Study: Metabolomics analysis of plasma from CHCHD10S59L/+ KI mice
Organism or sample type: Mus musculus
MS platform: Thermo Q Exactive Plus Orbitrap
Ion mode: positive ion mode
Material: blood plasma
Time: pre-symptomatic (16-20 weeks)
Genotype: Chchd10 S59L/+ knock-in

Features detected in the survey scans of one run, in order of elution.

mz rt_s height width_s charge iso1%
167.044 186 4.2e5 13 - -
59.277 186 3.7e5 12 - -
238.006 186 1.3e6 5 - -
279.117 186 1.1e6 13 - -
228.074 186 6.4e5 4 - -
191.044 186 6.3e5 11 - -
740.682 186 4.5e5 2 - -
143.086 186 3.7e5 13 - -
163.031 186 2.3e6 13 - -
151.031 186 1.7e6 13 - -
211.047 186 1.5e6 5 - -
361.159 186 7.8e5 19 - -
119.086 186 4.7e5 10 - -
331.187 186 4.5e5 4 - -
238.196 186 2.4e6 7 - -
61.041 186 2.2e6 1 - -
128.062 186 9.1e5 3 - -
240.194 186 8.8e5 7 - -
84.045 186 4.5e5 6 - -
405.186 186 4.5e5 3 - -
130.050 187 2.2e6 4 - -
342.140 187 1.6e6 4 - -
165.010 187 1.5e6 13 - -
415.170 187 1.4e6 7 - -
364.122 187 5.6e5 2 - -
373.159 187 5.2e5 4 - -
59.774 187 4.5e5 12 - -
387.175 187 3.9e5 2 - -
197.129 187 2.1e6 10 - -
194.118 187 8.8e5 62 - -
353.208 187 7.1e5 6 - -
389.154 187 5.0e5 13 - -
234.098 187 4.7e5 13 - -
61.041 187 2.1e6 1 - -
434.191 187 4.7e5 2 - -
150.058 187 4.5e5 2 - -
238.388 187 4.3e5 2 - -
165.047 187 1.1e6 13 - -
137.096 188 8.8e5 6 - -
180.102 188 6.3e5 8 - -
137.015 188 5.3e5 5 - -
86.061 188 1.4e6 7 - -
153.070 188 6.6e5 7 - -
237.810 188 5.0e5 3 - -
106.087 188 2.4e6 109 - -
221.093 188 2.1e6 12 - -
155.126 188 1.3e6 9 - -
575.504 188 6.0e5 9 - -
166.042 189 2.1e6 7 - -
152.026 189 2.0e6 12 - -
189.047 189 1.8e6 13 - -
210.058 189 1.7e6 12 - -
115.054 189 1.5e6 5 - -
390.194 189 8.4e5 32 - -
477.243 189 7.3e5 20 - -
332.241 189 4.3e5 5 - -
457.217 189 4.0e5 1 - -
375.175 189 4.0e5 1 - -
61.041 189 2.1e6 3 - -
136.112 189 1.2e6 11 - -
239.998 189 8.9e5 6 - -
511.280 189 4.3e5 2 - -
123.100 189 3.7e5 73 - -
141.010 190 9.1e5 8 - -
336.147 190 8.8e5 11 - -
238.390 190 4.9e5 3 - -
237.092 190 4.0e5 2 - -
312.120 190 7.4e5 5 - -
297.174 190 7.0e5 10 - -
238.177 190 5.7e5 5 - -
256.264 190 4.2e5 3 - -
239.006 190 4.0e5 6 - -
167.007 190 6.4e5 6 - -
207.106 190 5.9e5 8 - -
312.144 190 9.1e5 9 - -
129.070 190 5.4e5 9 - -
116.062 191 9.0e5 5 - -
435.396 191 3.9e5 3 - -
238.022 191 4.7e5 2 - -
231.134 191 1.4e6 6 - -
115.054 192 1.0e6 5 - -
215.085 192 4.6e5 1 - -
237.998 192 9.3e5 2 - -
238.579 192 4.3e5 12 - -
166.042 192 1.9e6 7 - -
129.070 192 6.5e5 2 - -
307.139 192 4.9e5 2 - -
61.041 193 2.0e6 4 - -
168.039 193 7.6e5 12 - -
116.062 193 5.8e5 2 - -
108.081 193 4.2e5 2 - -
238.197 193 2.4e6 4 1 16
307.128 193 9.9e5 13 - -
237.810 193 4.3e5 5 - -
111.092 193 4.8e5 3 - -
238.391 193 4.5e5 3 - -
256.264 193 3.8e5 9 - -
239.998 194 6.0e5 4 - -
238.003 194 1.8e6 4 - -
321.144 194 8.3e5 12 - -
304.120 195 1.3e6 9 - -
405.186 195 9.1e5 15 - -
151.031 195 7.3e5 3 - -
321.154 195 4.1e5 11 - -
391.206 195 9.4e5 13 - -
128.062 195 7.5e5 2 - -
331.148 195 5.2e5 7 - -
344.182 195 4.7e5 6 - -
238.199 195 1.0e6 4 - -
149.024 195 5.8e5 37 - -
139.123 195 4.8e5 28 - -
120.102 195 4.4e5 170 - -
61.041 195 2.4e6 3 - -
430.189 195 4.5e5 14 - -
342.141 196 1.9e6 4 1 18
151.116 196 9.2e5 232 - -
67.055 196 3.9e5 3 - -
150.128 196 5.2e5 37 - -
364.122 196 5.1e5 3 - -
505.274 196 3.8e5 4 - -
429.186 196 1.5e6 14 - -
363.175 196 5.0e5 11 - -
147.085 197 4.9e5 39 - -
224.114 197 4.0e5 5 - -
61.041 198 1.8e6 33 - -
312.120 198 1.1e6 4 1 17
254.095 198 4.2e5 6 - -
120.066 198 9.3e5 3 - -
435.396 198 6.9e5 6 - -
263.122 199 5.9e5 12 - -
225.160 199 4.8e5 31 - -
195.123 199 4.3e5 169 - -
226.144 199 1.2e6 33 1 16
224.084 199 4.6e5 36 - -
230.176 199 4.3e5 11 1 15
227.176 200 5.0e5 9 1 14
256.074 200 4.7e5 8 1 14
174.077 201 2.5e6 6 1 9
120.066 201 7.8e5 7 - -
277.138 201 1.4e6 15 1 16
266.075 203 4.5e5 9 - -
205.134 204 4.5e5 12 - -
142.087 205 4.3e5 5 - -
124.076 206 4.4e5 5 - -
471.185 207 2.2e6 4 1 20
414.133 207 4.0e5 32 - -
265.130 208 5.4e5 10 - -
432.282 208 9.8e5 9 1 21
391.170 210 5.5e5 14 - -
228.098 210 9.6e5 9 1 13
242.095 211 6.8e5 12 1 20
351.138 211 5.5e5 16 - -
105.071 212 6.8e5 13 1 10
298.187 214 3.9e5 7 - -
140.107 215 1.3e6 9 1 10
253.129 215 4.0e5 5 1 15
157.134 216 2.4e6 9 1 11
260.172 216 4.9e5 9 1 12
83.061 216 1.5e6 42 - -
138.092 217 5.3e5 11 - -
400.117 217 4.6e5 32 - -
272.150 217 4.8e5 9 - -
282.154 218 8.7e5 8 - -
72.082 219 4.9e5 42 - -
130.066 220 9.2e5 12 1 12
114.092 220 6.1e5 25 - -
325.249 220 4.5e5 11 1 17
271.202 221 4.3e5 29 - -
342.141 222 1.1e6 2 1 15
375.225 222 5.8e5 6 - -
364.122 222 4.1e5 10 - -
330.167 223 1.3e6 6 1 15
213.088 223 6.4e5 4 - -
243.135 223 1.5e6 5 1 13
160.076 225 6.6e5 11 - -
273.145 225 6.6e5 4 - -
242.114 226 6.2e5 9 1 13
419.257 226 4.7e5 15 - -
355.173 227 6.0e5 4 1 18
60.045 227 5.7e5 30 - -
201.984 227 2.4e6 11 - -
114.035 227 5.6e5 1 - -
120.012 228 4.9e5 10 - -
60.045 228 4.5e5 2 - -
149.100 228 4.9e5 2 - -
363.138 228 3.8e5 9 - -
418.254 229 1.5e6 15 - -
228.129 229 1.0e6 7 - -
70.066 229 4.1e5 2 - -
60.045 230 5.7e5 3 - -
86.072 230 5.1e5 6 - -
377.154 230 1.2e6 17 - -
405.149 230 5.7e5 11 - -
114.035 231 6.4e5 2 - -
136.048 231 4.2e5 7 - -
114.099 232 6.6e5 5 - -
155.155 232 8.4e5 10 1 11
274.110 233 4.1e5 11 - -
114.099 234 4.6e5 3 - -
61.041 234 1.6e6 121 - -
83.061 234 1.5e6 1 - -
273.106 235 2.3e6 12 - -
257.095 235 8.4e5 11 - -
86.061 235 5.3e5 2 - -
365.107 236 7.9e5 7 - -
462.243 236 6.3e5 16 - -
217.119 237 2.5e6 6 1 10
112.076 237 6.1e5 2 - -
342.140 238 8.9e5 4 1 15
96.045 238 4.2e5 7 - -
232.130 238 5.3e5 5 1 11
311.197 240 2.1e6 7 1 20
112.076 240 5.8e5 6 - -
286.115 240 5.1e5 8 1 12
353.208 241 9.8e5 7 - -
214.156 241 5.7e5 16 - -
203.103 242 6.2e5 8 - -
476.308 243 7.9e5 10 1 24
158.045 245 8.1e5 5 - -
175.072 245 9.9e5 6 - -
114.092 245 6.3e5 55 1 6
448.256 245 5.1e5 13 - -
184.064 246 1.1e6 6 - -
72.082 246 5.2e5 16 - -
239.176 247 1.4e6 10 1 15
160.061 247 5.9e5 7 - -
193.098 248 1.3e6 7 1 11
342.140 250 9.1e5 3 - -
219.098 252 7.5e5 5 1 11
258.171 253 2.2e6 9 1 14
404.238 253 5.5e5 16 - -
84.045 254 8.6e5 9 - -
172.061 255 1.9e6 6 1 9
171.077 255 5.0e5 7 - -
234.145 255 4.5e5 6 - -
197.031 255 3.7e5 7 - -
86.061 255 1.3e6 10 1 5
211.069 257 2.0e6 7 1 9
276.099 258 1.3e6 9 - -
278.114 258 5.1e5 8 1 17
430.128 258 4.0e5 6 - -
175.072 259 1.4e6 11 - -
220.130 259 4.0e5 12 - -
197.054 260 2.5e6 6 1 7
255.098 260 2.1e6 9 - -
158.045 260 5.1e5 12 - -
338.170 262 1.1e6 6 1 18
243.171 267 9.6e5 30 - -
321.218 267 8.8e5 7 1 23
229.228 268 4.2e5 15 - -
300.291 268 1.6e6 13 1 18
342.141 270 1.7e6 4 1 14
364.122 270 7.3e5 4 1 13
432.233 271 2.0e6 15 1 24
243.073 273 1.1e6 6 1 8
226.046 274 5.4e5 6 1 11
70.066 276 6.1e5 47 - -
72.082 277 7.1e5 48 - -
420.233 278 1.7e6 13 1 26
303.072 278 2.4e6 9 1 15
127.039 280 1.5e6 9 1 7
86.061 280 5.7e5 4 - -
70.066 280 5.6e5 5 - -
167.049 281 1.5e6 10 1 5
501.067 281 1.4e6 12 1 13
127.022 281 7.6e5 10 - -
751.099 281 6.5e5 10 1 38
626.083 281 1.2e6 11 - -
376.052 281 6.7e5 13 - -
60.057 281 6.3e5 3 - -
520.334 281 5.9e5 9 1 27
128.027 282 5.6e5 9 - -
112.076 283 6.1e5 45 - -
126.037 284 4.0e5 4 - -
142.087 284 4.9e5 7 - -
446.249 284 3.7e5 11 1 27
342.140 285 1.4e6 2 1 13
86.061 285 5.8e5 2 - -
168.044 286 4.0e5 8 - -
160.108 287 5.0e5 7 - -
272.259 287 2.6e6 11 1 18
428.375 288 1.3e6 9 1 30
60.045 289 5.7e5 114 - -
283.214 289 4.0e5 10 1 18
128.082 290 4.3e5 8 - -
351.138 291 8.5e5 10 - -
272.136 291 3.7e5 6 - -
159.077 291 5.4e5 6 - -
114.056 292 3.9e5 54 - -
218.114 292 1.3e6 6 1 12
201.087 292 1.0e6 6 1 10
418.217 292 3.8e5 11 - -
112.076 293 5.7e5 7 - -
245.114 295 3.8e5 6 - -
156.102 296 8.4e5 8 - -
112.088 297 2.4e6 8 1 6
424.343 298 1.6e6 8 - -
425.347 299 4.5e5 8 - -
86.061 300 6.2e5 15 - -
112.076 300 5.6e5 2 - -
406.217 301 4.9e5 11 - -
102.092 301 6.5e5 2 - -
401.347 303 1.3e6 8 1 15
114.092 303 6.4e5 64 - -
343.144 303 4.4e5 2 - -
174.149 304 1.5e6 7 1 11
150.128 305 4.8e5 126 - -
111.056 305 8.5e5 7 - -
419.162 305 5.3e5 8 - -
140.082 306 6.9e5 3 1 9
216.069 306 3.8e5 6 1 13
209.096 306 3.9e5 6 - -
398.328 306 1.1e6 10 - -
140.082 307 7.3e5 4 - -
245.093 307 1.2e6 7 1 16
88.076 308 2.3e6 168 - -
272.136 311 6.3e5 7 1 10
186.099 311 7.6e5 6 1 9
305.135 311 3.8e5 1 - -
242.176 312 1.5e6 7 - -
130.066 312 3.9e5 7 1 12
396.312 312 3.7e5 7 - -
112.076 313 5.8e5 11 - -
111.056 313 1.1e6 16 - -
375.212 313 3.9e5 1 - -
296.259 313 3.7e5 2 - -
271.202 313 5.0e5 58 - -
289.101 314 6.1e5 7 - -
370.296 314 8.6e5 9 1 25
564.361 317 4.5e5 7 1 26
188.129 318 7.3e5 10 - -
59.061 318 3.8e5 79 - -
229.119 318 6.9e5 13 1 15
349.213 318 5.3e5 8 - -
372.312 319 1.4e6 6 - -
275.143 319 1.3e6 13 - -
99.092 319 5.6e5 7 1 9
174.149 319 5.3e5 6 1 12
325.249 321 1.5e6 1 1 18
180.087 321 1.2e6 1 - -
170.118 321 1.1e6 1 1 7
189.087 321 6.0e5 1 - -
214.156 321 5.7e5 1 1 12
305.135 321 5.5e5 1 - -
171.077 321 5.2e5 1 - -
142.123 321 5.2e5 10 - -
173.093 321 5.1e5 1 - -
375.211 321 4.9e5 1 1 22
154.123 321 4.5e5 1 - -
330.203 321 4.5e5 1 - -
112.051 321 3.7e5 1 - -
364.122 322 2.0e6 2 1 14
102.128 322 8.2e5 8 - -
116.082 322 6.2e5 6 - -
346.223 323 4.2e5 6 1 21
83.061 324 1.6e6 125 - -
365.107 324 9.2e5 14 1 16
297.182 324 9.1e5 6 1 21
388.182 324 5.3e5 6 - -
130.159 326 6.4e5 149 - -
242.150 326 5.0e5 5 - -
170.118 327 2.5e6 3 1 9
233.187 327 4.4e5 4 - -
296.259 327 4.1e5 3 1 21
252.160 327 4.7e5 7 - -
325.249 327 1.6e6 3 - -
114.067 328 2.3e6 3 1 4
104.108 328 9.3e5 3 - -
375.211 328 9.2e5 2 1 27
143.082 328 8.4e5 2 - -
171.077 328 7.1e5 3 1 7
446.249 328 6.6e5 2 1 21
330.203 328 5.5e5 3 - -
125.071 328 5.5e5 3 - -
231.098 328 5.0e5 3 - -
333.164 328 4.1e5 2 - -
314.208 328 4.0e5 2 - -
173.093 328 1.4e6 2 1 9
305.135 328 1.0e6 2 1 16
189.087 328 9.0e5 3 1 8
180.087 328 7.9e5 3 - -
245.114 328 5.3e5 2 - -
182.986 328 5.2e5 4 - -
153.066 328 5.0e5 3 - -
319.151 328 4.1e5 2 - -
293.133 328 3.8e5 5 1 17
527.851 329 5.4e5 2 1 31
504.835 329 4.5e5 2 1 34
471.797 329 4.4e5 2 - -
360.229 330 3.8e5 6 1 23
359.190 330 8.3e5 6 1 24
202.094 331 3.8e5 5 - -
494.813 332 5.6e5 2 1 15
527.851 332 4.3e5 2 - -
471.797 332 4.3e5 2 - -
134.118 332 1.3e6 7 1 8
124.087 332 5.0e5 168 1 7
364.122 333 5.5e5 2 - -
132.114 333 4.8e5 6 - -
267.117 334 1.5e6 4 1 14
